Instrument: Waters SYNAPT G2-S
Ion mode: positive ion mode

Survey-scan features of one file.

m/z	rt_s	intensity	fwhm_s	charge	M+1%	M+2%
324.058	75	4.3e2	20	-	-	-
253.069	75	4.2e2	21	-	-	-
309.000	75	3.8e2	21	-	-	-
259.077	80	9.5e2	45	-	-	-
237.221	80	7.2e2	48	-	-	-
231.134	83	3.7e2	21	-	-	-
199.058	88	8.8e2	45	-	-	-
273.094	88	6.1e2	32	-	-	-
265.055	88	5.7e2	20	-	-	-
122.060	88	5.7e2	37	-	-	-
192.948	88	5.1e2	23	-	-	-
223.205	88	4.8e2	35	-	-	-
301.055	88	4.2e2	37	-	-	-
413.265	95	7.9e2	37	-	-	-
126.971	100	6.6e2	37	-	-	-
270.095	108	7.3e2	17	-	-	-
325.089	124	8.3e2	26	-	-	-
131.086	129	9.0e2	73	-	-	-
221.117	137	7.1e2	54	-	-	-
468.190	141	8.0e2	37	-	-	-
235.133	149	9.0e2	61	-	-	-
353.157	149	7.9e2	37	-	-	-
201.164	149	7.0e2	41	-	-	-
173.132	149	5.9e2	44	-	-	-
327.144	153	8.9e2	29	-	-	-
195.102	153	8.8e2	58	-	-	-
325.161	153	6.3e2	20	-	-	-
219.137	153	6.3e2	57	-	-	-
177.091	158	6.9e2	41	-	-	-
201.126	158	6.3e2	40	-	-	-
147.117	158	6.0e2	57	-	-	-
237.148	158	5.5e2	29	-	-	-
235.095	158	5.1e2	44	-	-	-
346.133	161	9.0e2	37	-	-	-
399.165	161	8.7e2	24	-	-	-
189.128	161	7.6e2	49	-	-	-
128.062	161	5.5e2	37	-	-	-
337.164	161	4.8e2	32	-	-	-
171.149	166	9.0e2	66	-	-	-
159.118	166	8.9e2	22	-	-	-
245.117	166	7.9e2	32	-	-	-
187.127	169	5.6e2	40	-	-	-
153.066	174	4.5e2	24	-	-	-
421.109	178	9.7e2	49	-	-	-
100.957	178	7.0e2	44	-	-	-
161.133	178	6.6e2	40	-	-	-
307.151	178	5.9e2	53	-	-	-
114.971	178	5.4e2	32	-	-	-
455.224	178	5.3e2	29	-	-	-
116.951	178	3.3e2	20	-	-	-
217.123	181	9.6e2	40	-	-	-
237.110	181	4.9e2	29	-	-	-
209.939	186	8.9e2	15	-	-	-
252.123	186	8.7e2	15	-	-	-
141.983	186	7.8e2	40	-	-	-
158.962	186	6.8e2	32	-	-	-
217.104	190	7.4e2	40	-	-	-
123.044	190	3.8e2	32	-	-	-
239.071	194	5.9e2	28	-	-	-
409.110	198	9.0e2	12	-	-	-
133.090	198	7.9e2	15	-	-	-
279.097	198	6.6e2	15	-	-	-
158.948	198	6.3e2	15	-	-	-
221.098	198	6.3e2	15	-	-	-
423.088	198	6.1e2	15	-	-	-
114.961	198	5.6e2	15	-	-	-
268.888	198	5.6e2	15	-	-	-
237.916	198	3.3e2	15	-	-	-
209.920	203	9.5e2	15	-	-	-
413.230	203	9.1e2	15	-	-	-
119.075	203	8.5e2	15	-	-	-
265.081	203	8.5e2	25	-	-	-
125.975	203	7.2e2	15	-	-	-
192.932	203	6.9e2	20	-	-	-
181.917	203	5.1e2	15	-	-	-
299.136	203	5.1e2	35	-	-	-
131.075	203	4.9e2	15	-	-	-
131.939	203	4.7e2	15	-	-	-
201.147	203	4.2e2	15	-	-	-
109.092	203	3.6e2	15	-	-	-
142.954	206	8.5e2	15	-	-	-
123.070	206	8.0e2	15	-	-	-
181.056	206	6.8e2	24	-	-	-
135.105	206	6.7e2	15	-	-	-
140.057	206	6.7e2	15	-	-	-
177.113	206	6.2e2	20	-	-	-
145.089	206	6.2e2	15	-	-	-
393.117	206	5.2e2	20	-	-	-
116.941	206	4.5e2	15	-	-	-
121.091	206	4.5e2	15	-	-	-
121.054	206	4.2e2	15	-	-	-
237.201	206	3.9e2	15	-	-	-
269.075	206	3.5e2	28	-	-	-
447.123	206	2.8e2	37	-	-	-
447.159	210	3.9e2	25	-	-	-
143.073	215	8.0e2	25	-	-	-
469.201	218	8.4e2	37	-	-	-
170.096	218	7.4e2	40	-	-	-
119.086	218	7.2e2	40	-	-	-
149.096	218	5.7e2	40	-	-	-
218.928	218	5.3e2	40	-	-	-
277.105	218	5.2e2	20	-	-	-
187.126	218	4.6e2	40	-	-	-
140.068	223	6.5e2	20	-	-	-
123.117	223	5.3e2	33	-	-	-
116.951	223	5.2e2	45	-	-	-
299.161	223	5.0e2	40	-	-	-
152.985	223	4.1e2	17	-	-	-
301.141	223	3.5e2	37	-	-	-
250.900	223	3.2e2	33	-	-	-
291.154	223	2.2e2	33	-	-	-
161.096	226	8.7e2	37	-	-	-
165.055	226	8.7e2	28	-	-	-
194.119	226	8.5e2	33	-	-	-
189.090	226	8.4e2	37	-	-	-
223.095	226	8.4e2	20	-	-	-
423.122	226	8.3e2	20	-	-	-
253.142	226	7.8e2	20	-	-	-
171.149	226	7.7e2	40	-	-	-
158.961	226	7.6e2	40	-	-	-
173.983	226	5.9e2	40	-	-	-
167.917	226	5.2e2	37	-	-	-
209.927	226	5.0e2	37	-	-	-
285.077	226	3.6e2	33	-	-	-
507.239	226	3.5e2	17	-	-	-
223.205	226	3.0e2	37	-	-	-
199.180	231	9.4e2	20	-	-	-
125.986	231	8.0e2	40	-	-	-
141.958	231	7.6e2	40	-	-	-
130.967	231	6.5e2	52	-	-	-
124.956	231	5.9e2	23	-	-	-
181.932	231	5.9e2	40	-	-	-
156.077	231	5.6e2	37	-	-	-
485.152	231	5.2e2	23	-	-	-
177.127	231	4.6e2	40	-	-	-
195.087	231	4.3e2	37	-	-	-
175.111	231	4.0e2	48	-	-	-
334.064	231	3.7e2	37	-	-	-
130.977	231	3.5e2	33	-	-	-
177.967	231	3.5e2	37	-	-	-
237.149	231	3.3e2	37	-	-	-
138.989	231	3.2e2	32	-	-	-
381.152	235	9.1e2	20	-	-	-
473.196	235	7.9e2	37	-	-	-
147.081	235	7.3e2	23	-	-	-
392.133	235	6.5e2	20	-	-	-
217.122	235	4.9e2	23	-	-	-
245.894	235	4.4e2	25	-	-	-
102.013	235	2.5e2	25	-	-	-
201.956	238	8.2e2	40	-	-	-
192.948	238	7.4e2	40	-	-	-
141.984	238	6.8e2	40	-	-	-
208.944	238	5.9e2	37	-	-	-
236.938	238	5.6e2	37	-	-	-
105.033	238	4.3e2	28	-	-	-
207.111	238	3.4e2	40	-	-	-
247.094	238	3.1e2	37	-	-	-
235.169	243	9.5e2	23	-	-	-
413.266	243	7.1e2	32	-	-	-
179.064	243	6.1e2	23	-	-	-
117.960	243	5.4e2	40	-	-	-
209.190	243	4.0e2	40	-	-	-
454.211	243	3.9e2	23	-	-	-
173.972	243	3.2e2	37	-	-	-
191.941	246	8.5e2	52	-	-	-
268.910	246	7.8e2	40	-	-	-
221.117	246	7.5e2	40	-	-	-
114.971	246	6.7e2	40	-	-	-
281.069	246	6.1e2	25	-	-	-
301.074	246	5.8e2	44	-	-	-
151.077	246	5.6e2	68	-	-	-
181.073	246	5.0e2	40	-	-	-
166.086	246	3.6e2	37	-	-	-
277.141	246	3.5e2	37	-	-	-
173.096	246	3.0e2	57	-	-	-
191.983	246	2.7e2	37	-	-	-
355.171	251	8.8e2	20	-	-	-
151.922	251	8.6e2	40	-	-	-
100.957	251	8.0e2	40	-	-	-
112.956	251	7.8e2	32	-	-	-
131.951	251	7.7e2	37	-	-	-
219.061	251	7.1e2	40	-	-	-
457.202	251	5.7e2	32	-	-	-
291.121	251	3.8e2	32	-	-	-
177.089	259	9.4e2	28	-	-	-
159.082	259	9.0e2	28	-	-	-
123.054	259	8.9e2	15	-	-	-
457.099	259	4.5e2	28	-	-	-
138.959	263	3.1e2	33	-	-	-
453.107	266	9.2e2	20	-	-	-
114.946	266	9.0e2	15	-	-	-
141.928	266	8.1e2	23	-	-	-
409.092	266	8.0e2	15	-	-	-
158.928	266	7.4e2	23	-	-	-
124.929	266	5.3e2	20	-	-	-
397.061	266	4.8e2	23	-	-	-
119.060	271	9.2e2	20	-	-	-
235.082	271	8.3e2	17	-	-	-
109.078	271	7.2e2	20	-	-	-
131.057	271	5.5e2	32	-	-	-
